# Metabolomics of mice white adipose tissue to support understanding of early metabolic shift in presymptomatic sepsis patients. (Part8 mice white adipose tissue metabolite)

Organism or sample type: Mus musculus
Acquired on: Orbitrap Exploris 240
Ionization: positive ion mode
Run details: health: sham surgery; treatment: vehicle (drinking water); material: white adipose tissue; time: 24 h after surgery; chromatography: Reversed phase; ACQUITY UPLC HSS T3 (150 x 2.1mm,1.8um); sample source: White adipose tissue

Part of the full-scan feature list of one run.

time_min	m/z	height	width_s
4.56	153.041	1.2e6	3
4.56	118.086	1.0e6	9
4.61	171.149	1.5e7	3
4.61	113.035	3.2e6	3
4.61	267.059	3.1e6	3
4.69	327.682	3.8e6	3
4.73	123.055	4.1e7	3
4.74	185.165	6.1e6	3
4.74	118.086	1.1e6	7
4.75	194.118	8.0e6	8
4.77	219.712	2.8e6	3
4.78	218.139	1.1e7	3
4.78	118.086	1.1e6	5
4.78	132.958	8.2e5	9
4.81	339.059	1.0e6	3
4.88	252.159	9.5e5	10
4.89	118.086	1.0e6	4
4.96	118.086	9.9e5	6
5.02	288.203	1.1e6	3
5.05	118.086	9.8e5	6
5.06	137.046	2.8e7	3
5.06	269.088	8.4e6	3
5.06	291.070	5.6e6	4
5.06	537.169	3.5e6	3
5.06	559.151	1.7e6	3
5.06	307.044	1.5e6	3
5.06	262.165	1.1e6	3
5.06	132.958	8.9e5	18
5.07	362.086	1.2e6	3
5.15	151.096	3.1e6	3
5.15	118.086	1.0e6	7
5.15	89.060	1.0e6	3
5.16	132.958	9.1e5	6
5.24	208.133	1.3e6	5
5.25	151.096	1.1e6	5
5.30	223.117	1.1e6	23
5.30	118.086	1.0e6	9
5.33	132.958	1.0e6	11
5.33	302.196	9.6e5	3
5.33	192.138	9.1e5	5
5.34	153.041	3.1e6	3
5.34	285.083	2.1e6	3
5.34	307.065	1.1e6	3
5.39	268.104	2.3e6	4
5.41	243.183	8.3e6	3
5.41	485.359	1.7e6	3
5.44	118.086	9.9e5	7
5.51	132.958	1.1e6	19
5.52	174.136	1.6e8	3
5.52	196.118	4.0e6	3
5.52	129.134	3.9e6	3
5.52	574.313	2.6e6	3
5.52	157.110	2.3e6	3
5.52	274.061	1.5e6	3
5.52	401.185	1.4e6	3
5.52	573.306	1.1e6	3
5.52	746.435	9.7e5	3
5.52	156.104	9.6e5	3
5.52	347.266	9.1e5	3
5.52	137.087	8.3e5	3
5.53	173.130	8.9e6	3
5.54	232.154	2.3e6	3
5.57	166.086	3.6e6	3
5.57	120.081	2.2e6	3
5.59	128.131	1.6e6	6
5.62	232.154	4.7e6	3
5.63	243.183	1.1e7	3
5.63	485.358	1.7e6	3
5.64	316.212	1.2e6	3
5.66	302.196	2.8e6	3
5.68	195.123	1.1e7	3
5.68	89.060	1.1e6	3
5.68	133.086	1.1e6	3
5.69	118.086	1.0e6	13
5.76	384.772	2.4e6	4
5.76	132.958	1.1e6	6
5.80	220.118	1.3e7	3
5.80	242.100	1.3e6	3
5.83	221.170	1.3e6	3
5.89	384.772	2.6e6	3
5.89	256.850	1.0e6	3
5.90	132.958	1.2e6	8
5.90	118.086	1.0e6	8
5.91	316.212	9.3e6	3
5.93	253.128	8.4e5	4
5.96	250.093	8.5e5	4
6.01	239.149	1.5e7	3
6.01	256.175	1.3e6	3
6.01	133.086	9.4e5	3
6.02	118.086	1.0e6	11
6.08	132.958	1.1e6	5
6.10	300.199	2.1e6	4
6.10	599.390	1.2e6	4
6.15	159.065	4.1e6	4
6.16	199.058	1.8e6	5
6.16	188.071	1.2e6	3
6.17	316.212	1.8e7	3
6.18	708.076	4.0e6	3
6.18	531.560	2.3e6	3
6.18	531.309	1.9e6	3
6.19	117.055	1.5e6	5
6.21	155.154	7.8e6	3
6.22	300.200	8.7e6	3
6.22	283.175	6.8e6	3
6.22	300.700	1.4e6	3
6.22	118.086	9.8e5	59
6.23	599.390	1.4e6	3
6.28	246.170	1.6e6	3
6.28	132.958	1.2e6	3
6.32	441.788	2.0e6	3
6.33	231.170	2.0e6	3
6.34	278.186	8.4e5	3
6.35	130.159	2.5e6	3
6.36	114.091	5.1e6	3
6.37	344.228	5.9e6	3
6.37	327.201	1.8e6	3
6.39	272.186	1.8e6	3
6.43	402.233	9.6e5	3
6.44	132.958	1.4e6	10
6.47	234.134	3.0e6	3
6.49	388.254	8.0e6	3
6.49	117.070	9.3e5	4
6.49	205.083	9.1e5	4
6.51	227.175	3.6e6	3
6.51	472.324	1.6e6	3
6.53	174.149	8.4e5	3
6.58	432.280	4.6e6	3
6.61	331.989	9.2e5	3
6.66	476.306	5.4e6	3
6.67	179.062	2.1e6	3
6.67	680.976	2.0e6	3
6.67	240.080	1.2e6	3
6.68	238.099	5.5e8	3
6.68	850.717	8.0e6	3
6.68	207.057	6.1e6	3
6.68	850.467	3.9e6	3
6.68	125.016	2.5e6	3
6.68	220.089	2.3e6	3
6.68	680.775	2.0e6	3
6.68	681.176	1.9e6	3
6.68	680.575	1.8e6	3
6.68	127.014	1.0e6	3
6.68	681.377	9.1e5	3
6.69	430.244	6.6e6	3
6.69	828.960	9.0e5	3
6.70	221.111	2.1e7	3
6.70	582.810	2.2e6	3
6.70	804.413	2.1e6	3
6.70	776.410	1.6e6	3
6.70	582.559	1.6e6	3
6.70	224.084	1.3e6	2
6.70	804.915	9.9e5	3
6.71	804.163	1.0e6	3
6.72	520.333	2.9e6	3
6.72	887.735	1.3e6	4
6.72	887.484	1.3e6	3
6.73	357.215	1.1e6	3
6.78	606.314	3.4e6	3
6.79	733.128	2.4e6	3
6.79	564.359	2.1e6	3
6.79	732.877	1.6e6	3
6.80	698.863	6.8e6	3
6.80	698.613	4.3e6	3
6.80	931.148	3.3e6	3
6.83	608.386	1.2e6	3
6.84	170.118	4.3e6	3
6.84	210.110	1.2e6	3
6.84	188.128	8.3e5	3
6.86	780.589	9.9e5	3
6.87	194.115	1.5e6	5
6.87	226.141	1.4e6	3
6.87	155.107	1.4e6	5
6.87	780.689	8.4e5	3
6.88	172.133	2.8e6	4
6.88	652.412	8.4e5	3
6.90	200.128	1.7e6	3
6.91	159.065	5.9e6	3
6.91	236.113	4.5e6	3
6.91	267.132	2.5e6	3
6.92	217.107	1.1e7	3
6.92	173.081	1.1e6	3
6.93	350.208	2.5e6	3
6.93	837.174	1.2e6	3
6.94	276.181	1.2e6	3
6.94	619.577	1.2e6	3
6.94	619.828	1.0e6	3
6.96	662.856	7.1e6	3
6.96	673.847	9.3e5	4
7.00	320.207	1.4e6	3
7.00	826.852	1.2e6	3
7.00	826.935	1.0e6	3
7.00	763.326	9.2e5	3
7.00	826.769	9.2e5	3
7.02	795.718	9.5e5	3
7.02	423.275	9.2e5	3
7.02	113.060	9.1e5	3
7.02	795.574	8.9e5	3
7.02	795.860	8.3e5	3
7.04	445.288	9.2e5	3
7.07	467.302	9.7e5	3
